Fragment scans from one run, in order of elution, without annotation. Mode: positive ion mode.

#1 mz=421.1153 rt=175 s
mass_to_charge: [421.1130,217.0760,216.0752,215.0729,209.0543,208.0517,207.0488,180.0645,179.0627,169.0845,152.0783,151.0760,136.0564,135.0498]
height: [1,1,8,73,1,10,100,2,13,2,6,60,1,1]

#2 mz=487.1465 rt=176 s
mass_to_charge: [487.1454,375.0958,374.0953,274.0796,273.0778,272.0797,245.0905,229.0659,216.0769,215.0752,189.0899,188.0871,132.0405,120.0436]
height: [52,8,43,9,46,5,16,12,11,100,7,47,35,7]

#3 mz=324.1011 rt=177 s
mass_to_charge: [324.1013,208.0543,207.0547,180.0697,179.0677,178.0241,167.0702,164.0489,151.0804,151.0430,150.0372,138.0379,137.0320,121.0414]
height: [100,2,26,2,23,3,2,1,10,2,4,1,7,2]

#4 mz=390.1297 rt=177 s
mass_to_charge: [390.1291,278.0814,277.0764,273.0832,245.0977,231.0868,189.0914,188.0901,132.0427,130.0261,121.0476,120.0463,105.0399,91.0269]
height: [63,12,82,30,21,7,11,100,55,11,6,32,6,7]

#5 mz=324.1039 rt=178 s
mass_to_charge: [324.1038,208.0594,207.0573,180.0712,179.0690,178.0337,167.0723,151.0799,151.0450,150.0375,137.0328,132.0424,121.0449,120.0480]
height: [100,3,24,3,31,5,4,14,3,6,10,3,4,5]

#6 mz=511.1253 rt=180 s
mass_to_charge: [381.0633,380.0640,284.0387,283.0359,257.0558,256.0509,255.0481,230.1004,229.0970,228.0634,227.0602,158.0197,131.0346,130.0315]
height: [1,8,8,46,2,15,100,2,18,7,50,2,3,29]

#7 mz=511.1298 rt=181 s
mass_to_charge: [380.0664,284.0420,283.0382,257.0564,256.0536,255.0499,245.0524,230.1032,229.0978,228.0651,227.0620,158.0207,131.0361,130.0320]
height: [9,8,49,2,20,100,2,2,18,8,53,2,2,26]

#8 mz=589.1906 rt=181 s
mass_to_charge: [347.0535,327.1304,326.1276,319.0652,264.0700,245.0528,237.0813,236.0813,229.0983,219.0582,184.0303,163.0101,151.9970,151.0129]
height: [8,14,100,6,27,6,6,37,28,21,19,16,7,26]

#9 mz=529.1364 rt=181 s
mass_to_charge: [380.0666,284.0431,283.0386,256.0529,255.0500,230.1034,229.0991,228.0633,227.0619,158.0202,131.0339,130.0326,116.0398,86.0731]
height: [19,9,57,21,94,4,32,13,100,5,5,41,5,4]

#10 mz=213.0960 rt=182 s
mass_to_charge: [213.0957,200.0493,184.1060,174.0486,167.0334,167.0205,153.0532,140.1066,139.0899,134.0552,117.0290,113.9371,105.0450,86.0772]
height: [100,3,2,1,2,1,2,1,2,2,2,1,2,8]

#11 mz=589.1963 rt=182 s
mass_to_charge: [347.0571,327.1328,326.1301,264.0723,245.0548,237.0663,236.0837,229.0996,219.0603,184.0319,163.0110,151.0138,116.0416,86.0767]
height: [11,13,100,31,12,9,44,29,23,24,12,16,13,12]

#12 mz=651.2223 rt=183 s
mass_to_charge: [409.1579,408.1563,310.1149,309.1087,245.0764,244.0739,230.0605,229.1000,227.0494,215.0924,183.1084,147.0432,130.0192,86.0750]
height: [3,5,4,14,12,100,3,4,4,3,2,12,4,3]

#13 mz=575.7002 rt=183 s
mass_to_charge: [455.1669,344.1014,247.0861,233.0739,229.1028,217.0838,215.0894,199.0650,197.1200,154.0479,120.0527,116.0427,98.0718,86.0769]
height: [30,100,32,29,87,36,34,38,49,30,31,41,25,37]

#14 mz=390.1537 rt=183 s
mass_to_charge: [390.1539,278.0977,277.0941,273.1003,245.1114,231.0988,189.1052,188.1021,133.0553,132.0511,130.0370,120.0535,105.0457,86.0769]
height: [62,11,98,40,32,9,12,100,6,47,9,27,7,6]

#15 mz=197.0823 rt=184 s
mass_to_charge: [197.0857,169.0997,169.0345,154.0389,150.0771,149.0736,141.1087,126.1008,124.0847,124.0641,123.0859,123.0645,113.0440,98.0371]
height: [100,9,2,6,5,28,3,3,4,2,2,12,3,4]

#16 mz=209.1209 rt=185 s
mass_to_charge: [209.1210,191.1190,183.1147,182.0662,154.0387,153.0691,135.0621,134.0563,133.0427,123.0671,121.0487,115.0880,108.0572,86.0758]
height: [100,25,6,8,9,22,11,10,14,12,9,45,15,15]

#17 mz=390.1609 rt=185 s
mass_to_charge: [390.1599,278.1032,277.0992,274.1077,273.1058,245.1162,189.1088,188.1053,132.0550,130.0373,129.0413,120.0563,117.0449,116.0464]
height: [73,14,100,6,35,16,7,91,23,5,5,24,5,7]

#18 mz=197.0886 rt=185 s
mass_to_charge: [197.0899,169.0998,155.0445,154.0421,153.1013,149.0764,141.1071,136.0725,131.0243,123.0699,121.0494,112.0920,100.0531,98.0389]
height: [100,11,3,11,2,11,5,2,4,2,5,2,4,7]

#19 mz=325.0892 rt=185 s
mass_to_charge: [325.0909,323.0722,276.1089,244.0849,185.1220,179.0832,179.0520,178.0502,142.0361,137.0426,132.0515,120.0557,116.0466,86.0772]
height: [14,5,8,4,4,5,17,100,4,5,20,31,10,12]

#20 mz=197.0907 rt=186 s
mass_to_charge: [197.0910,180.0514,170.1027,169.1006,164.0224,154.0439,152.0804,149.0798,141.1098,127.0591,124.0863,123.0716,110.0377,98.0415]
height: [100,2,2,13,2,10,3,8,5,2,11,4,2,8]

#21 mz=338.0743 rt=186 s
mass_to_charge: [338.0707,327.0777,321.0713,320.0658,274.0723,268.0788,232.0252,223.0994,222.0742,146.0324,130.0403,119.0508,116.0447,103.0336]
height: [50,16,33,100,47,25,30,18,17,17,41,18,36,15]

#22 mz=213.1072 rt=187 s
mass_to_charge: [213.1073,211.0986,210.0465,185.1339,169.1306,168.1090,167.0968,155.0457,141.0777,130.0416,123.1411,114.0735,107.0498,87.0800]
height: [100,1,1,1,1,1,1,1,1,1,1,2,1,1]

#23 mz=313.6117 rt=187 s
mass_to_charge: [302.0759,301.0752,274.0883,273.0852,207.0203,206.0184,188.0106,183.1160,179.0309,178.0283,160.0206,132.0317,116.0483,86.0798]
height: [10,65,14,100,7,47,11,9,10,90,13,6,83,17]

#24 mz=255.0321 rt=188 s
mass_to_charge: [255.0321,237.0238,228.0445,227.0418,210.0381,209.0345,182.0469,181.0440,179.0300,167.0342,155.0345,154.0386,153.0310,128.0282]
height: [100,14,15,96,6,25,11,77,4,2,7,21,2,3]

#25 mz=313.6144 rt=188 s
mass_to_charge: [302.0811,301.0773,274.0901,273.0872,207.0247,206.0199,188.0121,183.1179,179.0330,178.0300,160.0220,117.0512,116.0496,86.0807]
height: [11,73,17,100,5,44,9,12,9,70,12,5,97,23]

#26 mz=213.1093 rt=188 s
mass_to_charge: [213.1084,211.1156,195.0992,187.0971,185.1411,166.0955,161.0216,154.0352,151.9741,142.0502,139.0127,127.0718,120.0659,86.0826]
height: [100,3,2,2,2,3,3,2,3,2,3,2,3,4]

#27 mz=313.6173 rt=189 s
mass_to_charge: [302.0853,301.0794,274.0909,273.0896,217.0373,207.0241,206.0213,188.0157,183.1164,179.0334,178.0314,160.0228,116.0507,86.0811]
height: [9,55,13,100,4,5,42,9,6,8,86,13,76,24]

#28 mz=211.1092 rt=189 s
mass_to_charge: [211.1098,193.1124,184.1203,183.1195,164.1207,159.0915,155.1265,155.0486,154.0492,138.1035,138.0710,114.0733,98.0449,86.0794]
height: [100,3,1,9,1,1,2,3,3,3,1,3,2,11]

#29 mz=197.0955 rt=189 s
mass_to_charge: [197.0949,182.0443,179.0947,169.1069,154.0478,141.1136,124.0921,123.0701,112.0169,100.0570,98.0439,94.0543,90.9535,85.0550]
height: [100,2,2,10,10,3,4,2,2,5,9,2,2,3]

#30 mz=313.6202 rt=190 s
mass_to_charge: [302.0877,301.0826,274.0926,273.0922,206.0237,205.0393,200.1347,188.0175,179.0332,178.0331,160.0242,117.0559,116.0519,86.0823]
height: [10,60,16,100,44,6,10,8,7,73,14,8,88,22]

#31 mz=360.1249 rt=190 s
mass_to_charge: [360.1242,314.1275,300.1131,282.1048,270.1064,258.1080,214.0546,194.0657,182.0687,180.0529,168.0542,167.0493,156.0563,103.0213]
height: [100,17,73,51,66,24,20,20,18,21,33,18,45,22]

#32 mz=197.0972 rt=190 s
mass_to_charge: [197.0975,189.0311,181.1295,180.0365,170.1120,169.1057,154.0491,149.0872,141.1179,139.0129,124.0937,123.0718,100.0592,98.0432]
height: [100,2,2,2,2,11,6,4,2,2,5,2,2,2]

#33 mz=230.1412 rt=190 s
mass_to_charge: [230.1442,212.1374,212.0491,184.1410,184.1073,181.0698,133.0860,132.0823,110.0499,100.0684,99.0648,87.0808,86.1077,86.0828]
height: [4,2,2,13,2,10,4,100,2,2,19,2,2,77]

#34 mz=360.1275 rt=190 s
mass_to_charge: [360.1273,358.1948,300.1145,296.1246,282.1074,270.1095,258.1115,214.0541,170.0712,168.0566,167.0488,156.0560,155.0545,103.0228]
height: [100,58,75,22,41,77,38,28,33,44,17,39,20,40]

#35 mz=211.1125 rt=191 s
mass_to_charge: [211.1132,184.1252,183.1230,163.1030,154.0508,148.0561,141.0826,138.1042,120.0653,115.0806,114.0744,98.0466,86.0829,82.0506]
height: [100,3,8,1,5,1,1,5,2,2,2,8,10,2]

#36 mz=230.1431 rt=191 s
mass_to_charge: [230.1438,212.1440,184.1440,181.0732,178.0152,133.0861,132.0833,129.0478,119.0739,100.0681,99.0658,87.0888,86.0842,81.0436]
height: [7,3,10,6,1,7,100,1,1,2,22,4,56,1]

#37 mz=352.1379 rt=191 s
mass_to_charge: [352.1371,306.1021,236.0785,235.0755,207.0869,180.0965,179.0930,161.0839,151.0613,150.0699,137.0882,123.0378,116.0545,84.0328]
height: [39,2,11,100,3,6,53,2,2,2,3,11,2,2]

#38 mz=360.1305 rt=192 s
mass_to_charge: [360.1322,358.1332,300.1217,282.1127,270.1110,254.1223,244.0977,227.0455,223.1526,202.0947,168.0572,155.0718,146.0355,131.0331]
height: [100,26,94,25,89,28,36,39,41,35,80,27,25,29]

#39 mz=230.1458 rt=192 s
mass_to_charge: [230.1439,184.0763,182.0773,181.0737,173.0383,156.0749,133.0852,132.0845,125.0507,115.0385,113.0868,99.0680,86.0846,85.0553]
height: [15,11,9,35,8,8,19,91,13,13,8,26,100,8]

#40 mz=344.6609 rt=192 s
mass_to_charge: [250.1329,249.1275,244.0980,234.1156,227.0738,221.1356,209.1210,193.1461,153.0840,151.1018,147.0589,137.0862,130.0316,84.0337]
height: [19,100,41,10,22,42,30,33,15,18,13,13,13,12]

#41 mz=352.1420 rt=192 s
mass_to_charge: [352.1412,350.1590,307.1552,306.1126,236.0800,235.0769,207.0863,193.1091,180.0972,179.0947,137.0900,131.0679,123.0389,116.0529]
height: [40,6,5,9,22,100,4,8,9,59,5,4,6,8]

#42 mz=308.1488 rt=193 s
mass_to_charge: [308.1498,262.1468,183.0636,182.0591,166.0360,165.0341,149.0539,147.0261,137.0644,136.0584,127.0969,123.0273,119.0356,91.0433]
height: [2,5,8,100,5,28,2,4,4,73,10,8,8,3]

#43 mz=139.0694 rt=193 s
mass_to_charge: [139.0698,122.0617,121.0612,121.0256,110.0655,109.0614,96.0546,94.0469]
height: [100,4,47,5,8,28,6,6]

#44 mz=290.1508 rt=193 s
mass_to_charge: [290.1517,288.1355,262.1576,249.1127,248.1095,247.1019,242.1407,205.0599,204.0503,176.0598,168.0311,164.0590,148.0707,110.0561]
height: [100,7,8,6,70,9,4,13,12,7,5,5,8,6]

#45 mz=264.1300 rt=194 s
mass_to_charge: [264.1299,218.1308,168.0695,167.0707,166.0675,149.0463,121.0686,120.0665,120.0374,103.0402,99.0687,86.0840]
height: [2,4,1,10,100,2,8,89,2,2,15,1]

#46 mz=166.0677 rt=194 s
mass_to_charge: [166.0667,152.0476,149.0918,149.0419,147.0764,139.1066,138.1130,136.0888,123.0778,121.0693,120.0669,114.0755,82.0547,80.0430]
height: [32,6,5,7,7,22,13,6,19,8,100,5,12,5]

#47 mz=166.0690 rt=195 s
mass_to_charge: [166.0682,149.0909,139.1098,138.1136,135.0762,131.0355,122.0708,121.0888,121.0670,120.0672,111.1053,107.0383,103.0443,82.0548]
height: [22,5,12,29,7,6,7,7,7,100,21,5,7,14]

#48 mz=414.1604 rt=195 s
mass_to_charge: [414.1603,386.1655,368.1606,299.0970,227.1137,215.0576,188.0534,183.0735,182.0991,172.1142,169.0564,168.0626,146.0428,130.0532]
height: [100,37,22,17,9,19,26,11,23,14,18,10,15,22]

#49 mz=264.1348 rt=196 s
mass_to_charge: [232.0724,218.1293,167.0749,166.0704,156.0453,149.0443,131.0416,121.0713,120.0690,118.0562,103.0427,99.0719,93.0585,87.0943]
height: [3,6,3,95,4,9,6,6,100,4,3,11,3,3]

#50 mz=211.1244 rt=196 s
mass_to_charge: [211.1243,194.1008,183.1303,169.0851,156.1481,156.1172,155.0623,154.0582,138.1129,114.0796,114.0449,112.0153,98.0511,86.0874]
height: [100,3,10,3,3,2,3,8,3,3,2,2,9,21]

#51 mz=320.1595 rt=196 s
mass_to_charge: [315.1237,291.1384,287.1179,257.1668,256.1671,210.1663,192.0573,167.0302,166.0378,149.0132,146.0366,116.0586,102.0462,75.0142]
height: [10,6,14,14,100,17,10,5,98,10,4,8,7,5]

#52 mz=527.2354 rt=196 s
mass_to_charge: [300.1144,299.1120,272.1229,271.1190,235.0863,229.1325,201.0523,200.0514,185.0319,182.0398,172.0599,144.0677,130.0516,117.0606]
height: [9,43,6,36,2,25,14,100,4,2,11,3,2,2]

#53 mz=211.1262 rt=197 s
mass_to_charge: [211.1258,192.0675,185.1324,183.1403,155.1477,154.0615,150.0984,138.1144,127.0757,114.0818,108.0354,98.0511,97.0696,86.0885]
height: [100,2,1,5,2,3,1,5,3,4,1,6,1,15]

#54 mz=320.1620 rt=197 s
mass_to_charge: [320.1647,316.1221,315.1194,288.1249,287.1255,257.1711,256.1698,220.0532,192.0602,174.0542,166.0393,146.0598,116.0590,86.0891]
height: [12,16,48,14,100,8,81,34,44,14,29,13,55,19]

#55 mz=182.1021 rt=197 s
mass_to_charge: [182.1035,180.1017,171.0380,164.0567,163.0730,156.1258,155.1070,153.1228,137.1097,136.1007,133.0641,126.0439,113.0221,80.0441]
height: [100,8,7,27,12,8,19,7,13,51,9,16,5,20]

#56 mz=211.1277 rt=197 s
mass_to_charge: [211.1281,194.0993,184.1413,183.1353,161.0155,155.1354,154.0608,138.1125,127.0788,125.0638,114.0830,98.0540,87.0931,86.0881]
height: [100,2,2,5,2,2,7,2,1,2,7,6,3,15]

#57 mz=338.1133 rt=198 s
mass_to_charge: [338.1134,321.1073,320.1036,305.0912,292.1115,275.1048,274.1025,269.1170,268.1139,260.0900,144.0312,130.0549,128.0377,103.0463]
height: [14,23,100,7,9,6,45,6,10,10,16,10,7,7]

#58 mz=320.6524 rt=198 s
mass_to_charge: [315.1215,288.1365,287.1259,275.1067,269.1235,220.0526,219.0736,192.0623,183.1313,147.0445,146.0481,120.0499,116.0599,86.0884]
height: [42,16,100,9,16,28,11,60,11,16,10,8,64,11]

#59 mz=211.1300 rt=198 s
mass_to_charge: [211.1304,193.1101,193.0626,185.0651,183.1356,170.0757,169.0620,155.0676,154.0612,148.0615,138.1181,114.0849,98.0539,86.0896]
height: [100,2,5,2,3,1,6,2,5,1,3,2,5,9]

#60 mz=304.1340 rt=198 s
mass_to_charge: [304.1349,302.1425,287.1291,286.1266,234.1364,231.0658,230.0654,193.1195,188.1299,186.0831,171.0574,153.0916,138.1181,115.0440]
height: [8,7,16,46,9,17,100,6,14,9,11,6,7,8]

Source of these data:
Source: Enterococcus faecalis
Mass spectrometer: maXis 4G
Extract: solid-phase extraction, methanol eluate
Material: culture supernatant
Medium: tryptic soy broth
Title: AMG Bloom Attack
